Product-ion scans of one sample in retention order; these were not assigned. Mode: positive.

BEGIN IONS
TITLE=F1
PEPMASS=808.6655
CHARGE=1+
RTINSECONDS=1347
146.982 10
147.831 5
153.004 7
184.073 100
185.078 27
188.217 6
194.026 6
262.252 27
264.271 10
389.455 7
391.014 5
412.350 6
421.100 6
421.150 7
468.291 6
548.501 6
625.572 56
728.984 6
749.392 7
749.572 19
752.909 6
790.465 11
END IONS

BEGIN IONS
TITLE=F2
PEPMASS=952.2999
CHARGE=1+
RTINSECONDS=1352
237.034 15
681.091 6
902.580 22
903.220 100
END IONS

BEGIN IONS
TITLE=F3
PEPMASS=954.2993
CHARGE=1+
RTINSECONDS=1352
163.061 5
207.069 3
223.064 4
237.080 100
238.080 25
239.076 19
311.098 5
END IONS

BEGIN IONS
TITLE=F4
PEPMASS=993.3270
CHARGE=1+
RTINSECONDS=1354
254.209 7
583.626 7
739.503 26
740.611 6
771.201 5
794.981 5
795.821 8
796.867 5
817.147 8
831.029 21
905.125 100
907.638 7
908.777 6
932.742 5
933.747 10
934.836 8
935.748 19
955.309 5
957.365 5
974.791 12
975.910 19
976.862 5
END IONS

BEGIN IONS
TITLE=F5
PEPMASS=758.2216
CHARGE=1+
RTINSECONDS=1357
147.066 19
149.045 52
167.056 5
207.033 10
221.085 47
223.064 4
225.043 25
239.095 11
266.999 6
281.052 100
285.010 10
299.062 56
326.966 12
341.018 72
344.977 13
355.070 43
359.029 42
400.985 5
415.037 55
429.089 16
475.004 7
503.108 4
END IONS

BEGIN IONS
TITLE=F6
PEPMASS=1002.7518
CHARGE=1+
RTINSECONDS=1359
120.966 3
254.248 100
262.255 5
263.258 3
282.280 8
983.713 4
END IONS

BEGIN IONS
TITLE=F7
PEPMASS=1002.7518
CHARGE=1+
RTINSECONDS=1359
254.218 100
282.239 9
346.395 11
651.629 28
748.507 4
749.472 7
984.754 3
END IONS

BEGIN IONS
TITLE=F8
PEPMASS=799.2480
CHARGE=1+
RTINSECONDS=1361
184.044 100
547.364 4
739.580 9
781.613 22
END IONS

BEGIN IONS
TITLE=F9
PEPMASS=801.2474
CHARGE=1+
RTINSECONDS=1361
184.086 100
185.204 20
186.069 3
741.356 3
782.940 22
784.023 6
END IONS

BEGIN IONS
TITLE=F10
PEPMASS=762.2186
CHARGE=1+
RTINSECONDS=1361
221.034 4
223.123 5
281.046 69
282.023 53
283.047 90
284.018 29
285.089 14
298.935 12
300.087 8
301.016 20
302.087 4
302.906 4
341.078 7
342.129 7
342.985 15
344.037 8
345.039 5
354.996 7
356.108 6
357.085 16
358.044 7
359.104 6
417.057 6
429.085 18
430.081 27
431.086 51
432.076 35
433.065 27
503.151 15
504.111 37
505.111 100
506.095 80
507.066 74
638.595 31
744.161 7
745.123 11
END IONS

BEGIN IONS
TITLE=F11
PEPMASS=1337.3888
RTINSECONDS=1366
448.722 20
671.159 39
693.371 23
710.407 44
711.459 31
742.251 12
973.137 13
984.401 40
1032.803 39
1133.805 43
1145.051 17
1167.818 23
1217.806 53
1219.954 24
1241.425 100
1249.149 7
1278.551 20
1279.822 24
1300.826 37
END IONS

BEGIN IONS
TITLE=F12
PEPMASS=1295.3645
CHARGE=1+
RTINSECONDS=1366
264.918 4
281.047 14
281.981 5
299.097 4
325.694 4
327.043 3
341.134 6
355.078 40
356.150 15
357.045 9
370.193 9
371.103 3
429.248 27
430.169 10
431.159 22
445.063 6
447.033 3
503.292 10
504.129 9
505.157 13
587.718 3
651.174 4
968.977 5
1025.546 4
1085.404 5
1122.565 4
1238.688 5
1245.241 7
1259.339 13
1260.239 17
1261.257 100
1277.895 5
END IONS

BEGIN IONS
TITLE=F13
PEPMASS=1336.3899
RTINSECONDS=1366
659.702 22
788.715 56
949.869 23
973.701 46
993.010 30
994.854 22
1010.099 30
1073.621 21
1174.888 51
1194.033 24
1204.499 12
1249.712 39
1251.079 79
1265.365 14
1275.736 25
1286.857 100
1292.557 40
1300.027 25
1307.629 10
1320.201 9
END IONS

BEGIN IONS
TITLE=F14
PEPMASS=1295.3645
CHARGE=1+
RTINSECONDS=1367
280.997 13
282.108 5
340.969 12
355.055 32
356.086 8
369.194 4
370.977 3
429.092 32
429.931 8
446.934 4
503.216 18
504.212 13
521.657 4
1022.630 3
1028.869 3
1042.796 5
1059.725 3
1194.958 3
1243.556 4
1244.467 8
1259.129 32
1260.208 100
END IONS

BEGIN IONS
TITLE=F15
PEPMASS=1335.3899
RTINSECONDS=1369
574.868 34
655.436 20
795.020 37
889.164 31
901.388 17
915.955 22
950.909 13
972.716 18
973.729 23
998.434 69
1004.711 19
1014.968 34
1023.621 15
1027.218 16
1030.562 18
1049.477 18
1052.979 20
1078.387 18
1080.394 11
1082.666 28
1104.878 11
1126.351 13
1158.902 11
1188.814 13
1217.802 22
1223.493 18
1236.971 26
1246.930 62
1250.760 82
1258.594 28
1259.242 15
1271.578 22
1291.224 44
1299.224 41
1316.818 100
1317.843 22
END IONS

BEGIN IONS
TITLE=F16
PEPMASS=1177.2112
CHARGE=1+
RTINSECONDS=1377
417.220 4
486.952 3
509.267 100
510.232 29
551.378 4
782.350 5
789.516 7
804.155 4
827.452 6
840.696 5
868.347 4
872.148 5
893.695 14
921.515 9
925.378 5
1027.756 6
1032.810 4
1033.823 4
1046.971 12
1062.750 6
1092.635 4
1093.772 9
1116.553 8
1117.882 6
1120.119 14
1129.107 10
1129.863 4
1134.720 5
1135.966 9
1142.051 12
1146.894 3
1147.839 5
1153.841 4
1159.878 4
1161.028 18
1161.810 4
END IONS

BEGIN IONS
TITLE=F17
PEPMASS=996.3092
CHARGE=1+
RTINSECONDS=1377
146.982 5
147.066 7
149.046 11
161.085 3
184.073 58
185.077 7
204.224 4
221.084 5
223.064 8
225.044 11
267.000 18
281.051 37
285.010 35
299.062 17
299.222 4
341.018 45
345.139 3
355.070 100
359.030 32
369.186 7
429.089 6
465.059 4
510.081 4
524.540 4
599.255 7
613.637 4
681.094 3
719.850 4
833.667 7
898.083 4
END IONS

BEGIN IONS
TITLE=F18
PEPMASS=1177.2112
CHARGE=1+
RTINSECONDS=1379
363.045 9
509.203 54
515.583 8
682.543 9
699.446 10
768.504 9
814.374 15
839.693 10
848.537 13
849.669 8
854.373 8
984.815 11
1001.008 8
1031.536 29
1032.702 30
1056.975 17
1066.513 8
1081.192 10
1089.611 11
1091.896 100
1092.701 35
1117.699 13
1118.411 8
1119.851 11
1122.946 11
1127.622 9
1128.243 13
1131.921 9
1135.948 11
1138.873 9
1140.846 27
1141.880 35
1150.703 22
1158.848 48
1159.666 30
1169.285 9
END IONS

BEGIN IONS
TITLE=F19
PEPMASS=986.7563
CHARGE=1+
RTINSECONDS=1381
254.192 100
282.227 20
374.172 3
635.553 10
731.536 7
732.522 16
733.514 17
END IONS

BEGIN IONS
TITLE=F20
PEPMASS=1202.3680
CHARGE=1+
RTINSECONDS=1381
281.215 23
355.244 45
479.116 17
569.439 12
577.334 82
835.801 86
848.574 21
891.175 21
970.704 22
1002.993 19
1043.511 25
1113.098 42
1114.041 13
1121.112 20
1123.073 90
1143.542 100
1144.145 29
1145.750 76
1150.563 66
1151.296 37
1167.860 49
1173.256 57
1184.987 45
1185.982 91
END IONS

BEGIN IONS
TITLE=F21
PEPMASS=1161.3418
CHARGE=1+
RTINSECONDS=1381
341.924 21
357.184 21
425.445 14
431.258 21
438.973 21
445.197 17
464.685 11
532.977 13
579.234 13
596.273 11
651.339 19
724.752 12
738.822 14
753.665 20
819.724 20
820.613 35
835.763 15
841.611 13
926.682 15
937.716 42
996.711 13
1042.847 11
1047.000 11
1050.680 13
1064.664 31
1074.827 11
1076.811 20
1085.792 12
1102.111 100
1103.087 16
1112.904 72
1113.642 66
1125.831 43
1126.608 23
1133.099 16
1145.419 21
END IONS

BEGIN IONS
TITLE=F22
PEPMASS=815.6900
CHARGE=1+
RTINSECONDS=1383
184.044 100
185.062 28
186.111 11
797.730 35
END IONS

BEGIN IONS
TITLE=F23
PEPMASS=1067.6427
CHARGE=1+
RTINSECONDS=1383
787.331 14
843.394 70
899.456 88
955.518 100
1011.581 17
END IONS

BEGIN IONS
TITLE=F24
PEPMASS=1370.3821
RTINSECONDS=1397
280.942 7
326.983 6
341.056 6
344.998 3
355.153 30
356.071 16
357.137 14
359.070 5
371.208 7
429.104 24
430.139 11
431.217 7
445.299 6
503.091 11
504.256 11
579.253 15
652.027 3
875.266 5
1037.897 4
1107.351 6
1111.412 3
1113.610 3
1246.692 3
1333.771 7
1335.087 100
1335.703 6
END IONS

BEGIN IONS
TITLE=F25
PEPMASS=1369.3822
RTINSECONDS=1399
281.253 6
282.187 4
325.118 12
341.102 14
341.980 8
355.132 25
356.218 19
371.170 9
429.135 62
430.167 20
503.166 35
504.356 17
649.955 5
651.299 16
652.217 5
814.161 6
836.943 6
850.723 11
1006.827 5
1007.946 9
1056.704 6
1065.394 4
1112.263 6
1139.830 9
1212.593 6
1223.027 5
1253.892 10
1284.067 6
1312.101 9
1316.376 4
1317.625 8
1332.307 11
1333.090 34
1334.390 100
1336.777 8
1352.123 5
END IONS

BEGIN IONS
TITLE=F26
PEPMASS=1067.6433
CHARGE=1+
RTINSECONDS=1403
843.393 5
899.457 22
955.518 100
1011.581 11
END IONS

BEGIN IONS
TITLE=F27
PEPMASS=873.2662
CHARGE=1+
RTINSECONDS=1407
184.103 33
291.258 13
309.290 51
413.175 17
509.298 15
538.534 16
547.091 24
572.271 18
583.509 14
589.440 21
634.626 13
652.430 16
653.531 19
684.271 25
689.598 33
690.545 27
719.357 13
787.821 71
788.780 56
796.836 19
799.844 19
810.898 33
812.700 33
813.669 73
814.555 100
815.417 18
826.527 19
831.738 13
837.551 84
838.816 48
850.681 26
854.625 42
855.557 67
856.601 33
857.278 29
863.781 21
END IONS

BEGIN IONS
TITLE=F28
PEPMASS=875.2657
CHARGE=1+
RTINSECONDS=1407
184.017 28
295.198 7
325.194 13
355.048 19
389.349 6
397.263 8
414.296 12
513.275 9
517.517 7
553.448 12
559.591 10
577.365 19
592.755 10
608.381 8
727.285 7
756.632 25
789.661 12
790.727 17
799.142 16
800.883 18
814.997 29
815.802 100
816.662 24
817.608 27
821.515 8
825.897 17
831.380 13
838.568 25
839.559 70
840.473 26
845.815 12
847.167 9
856.818 40
857.663 34
858.579 37
861.155 12
END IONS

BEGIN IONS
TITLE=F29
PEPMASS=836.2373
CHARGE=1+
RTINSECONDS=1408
147.066 16
149.045 49
151.041 14
221.084 52
222.086 26
223.081 28
225.043 19
239.096 14
266.999 11
268.996 9
281.051 41
282.051 26
283.049 42
284.049 9
285.010 14
286.009 11
287.007 18
299.061 17
300.062 14
301.060 24
341.018 13
342.018 14
343.015 25
344.017 10
355.070 53
356.070 47
357.068 100
358.068 27
359.064 21
361.028 12
402.984 13
416.039 9
417.034 24
652.600 30
653.605 9
776.590 10
END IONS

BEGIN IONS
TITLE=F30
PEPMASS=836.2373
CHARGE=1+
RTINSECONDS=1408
267.068 7
267.983 4
268.964 8
281.015 17
282.040 10
283.013 22
284.124 5
285.005 5
343.031 4
355.028 51
356.058 51
357.061 100
358.041 41
359.023 27
417.091 4
429.153 5
430.151 5
431.021 14
432.109 6
433.145 4
503.243 4
504.163 6
505.138 18
506.143 8
507.144 12
579.190 4
580.208 3
581.240 6
776.564 23
777.650 14
819.145 16
END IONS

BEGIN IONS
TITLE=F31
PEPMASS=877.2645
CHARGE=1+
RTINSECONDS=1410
184.143 64
199.986 15
324.062 31
353.346 13
457.263 18
506.238 20
508.403 15
573.322 39
575.661 13
577.457 31
603.575 28
605.404 15
607.519 24
670.726 15
685.437 37
687.811 22
744.683 20
752.462 13
761.724 28
775.642 20
776.705 17
799.830 20
801.035 33
816.661 36
817.527 100
818.743 33
833.699 14
839.724 22
840.770 90
841.601 42
846.686 37
847.539 21
851.633 19
858.993 18
859.723 87
869.205 26
END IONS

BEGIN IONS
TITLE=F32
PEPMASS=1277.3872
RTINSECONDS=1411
333.257 17
420.920 42
494.150 15
523.177 26
615.656 14
757.870 17
782.834 22
832.223 27
847.572 13
948.874 20
957.571 44
965.822 21
995.023 46
1011.140 31
1024.848 19
1051.087 26
1101.088 21
1115.076 16
1128.086 22
1147.259 14
1157.601 12
1174.397 25
1188.941 35
1192.382 9
1196.020 100
1200.847 28
1214.853 66
1216.924 39
1217.967 29
1219.906 55
1230.701 39
1241.090 9
1242.106 51
1258.912 91
1259.976 67
1263.279 15
END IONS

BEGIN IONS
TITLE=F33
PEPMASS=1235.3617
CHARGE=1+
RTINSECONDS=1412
340.937 14
355.037 34
429.103 34
429.927 17
431.065 62
503.098 12
505.298 29
585.599 17
608.458 16
858.641 11
891.385 11
896.863 16
951.391 11
968.808 21
979.954 19
994.178 13
1008.473 11
1035.844 13
1093.553 29
1094.813 16
1119.881 36
1151.286 22
1151.897 20
1153.530 16
1176.351 24
1177.929 23
1178.885 16
1185.415 11
1186.393 29
1187.369 100
1188.138 11
1199.719 27
1201.492 31
1202.807 12
1218.018 20
1218.899 19
END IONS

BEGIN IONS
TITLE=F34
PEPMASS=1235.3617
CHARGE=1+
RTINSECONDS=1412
286.075 7
340.978 15
342.103 16
355.128 11
356.290 6
416.446 11
429.150 26
430.196 29
503.039 11
504.110 7
583.432 10
584.506 10
591.106 9
894.442 15
971.073 8
1003.119 7
1051.799 6
1095.536 15
1144.187 7
1149.995 12
1150.868 6
1153.115 11
1170.212 23
1172.275 6
1173.026 9
1175.578 19
1176.554 6
1177.802 12
1184.392 16
1185.667 46
1186.358 100
1191.430 7
1200.178 13
1216.886 20
1218.380 22
1226.568 10
END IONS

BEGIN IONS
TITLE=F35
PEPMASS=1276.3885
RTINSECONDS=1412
552.618 27
631.492 17
636.019 21
651.591 21
687.341 19
709.710 30
776.615 35
933.759 35
942.997 27
953.750 35
978.788 24
989.805 47
992.859 47
1030.628 27
1031.340 17
1037.440 23
1093.932 65
1102.891 20
1115.273 23
1149.631 23
1159.942 47
1184.311 23
1190.985 23
1191.776 20
1200.197 23
1216.480 22
1218.064 46
1223.361 37
1224.181 73
1225.291 65
1227.193 29
1228.156 51
1232.685 42
1240.686 56
1257.937 59
1259.206 100
END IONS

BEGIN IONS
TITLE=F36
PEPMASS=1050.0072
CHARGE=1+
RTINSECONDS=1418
157.128 14
162.123 13
169.191 13
171.166 13
184.073 100
185.076 24
198.132 15
253.917 13
454.404 13
576.732 14
606.466 13
607.512 16
616.150 12
627.403 14
662.763 13
728.482 15
766.478 30
768.943 17
END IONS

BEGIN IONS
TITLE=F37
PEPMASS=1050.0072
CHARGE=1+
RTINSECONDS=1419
310.253 7
533.461 6
607.521 35
631.673 9
640.548 8
686.708 10
705.494 100
706.431 18
717.492 9
743.386 7
746.413 6
766.694 8
768.620 18
769.614 11
795.637 13
796.590 24
821.576 6
823.673 18
826.535 13
859.427 8
909.736 6
930.515 9
933.790 10
946.508 6
964.978 11
965.705 8
989.546 32
990.652 17
991.774 14
992.643 7
993.882 10
1013.864 6
1016.059 6
1031.890 45
1032.825 7
1040.768 11
END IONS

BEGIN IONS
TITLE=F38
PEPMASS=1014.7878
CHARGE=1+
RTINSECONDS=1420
95.085 4
120.966 52
254.248 9
255.251 3
279.269 5
282.279 100
307.301 6
310.310 27
374.207 29
375.210 15
402.238 18
403.242 12
491.254 11
492.254 11
633.524 3
634.526 9
635.538 8
640.577 4
661.555 6
662.558 13
663.563 5
731.502 5
732.505 11
733.515 10
760.534 15
761.528 4
END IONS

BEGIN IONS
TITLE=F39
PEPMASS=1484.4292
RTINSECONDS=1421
823.649 14
990.630 15
1058.889 21
1059.871 18
1075.890 44
1126.646 16
1131.806 11
1158.972 20
1173.779 17
1176.621 53
1207.878 18
1217.974 20
1261.921 18
1264.581 34
1287.889 34
1296.856 28
1323.969 53
1332.708 41
1342.384 14
1353.012 23
1366.901 22
1368.610 23
1394.100 27
1398.779 89
1399.719 20
1402.240 17
1409.814 18
1423.505 40
1424.309 11
1426.345 22
1427.080 36
1433.846 15
1440.049 22
1465.487 24
1466.566 100
1470.728 21
END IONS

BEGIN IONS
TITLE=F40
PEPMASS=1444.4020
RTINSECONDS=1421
324.910 7
340.992 19
342.025 4
354.976 30
356.128 11
357.156 14
371.176 7
429.155 37
430.079 13
431.152 14
444.995 10
446.441 5
503.169 17
504.223 14
505.134 4
799.420 5
886.629 3
1037.945 6
1170.633 4
1226.765 3
1359.084 4
1368.159 4
1393.033 3
1407.585 21
1408.482 40
1409.320 100
1426.280 5
END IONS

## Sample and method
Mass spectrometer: LTQ Velos ETD
Method: lipidomics LC-MS/MS positive mode
Run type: pooled QC
Dataset: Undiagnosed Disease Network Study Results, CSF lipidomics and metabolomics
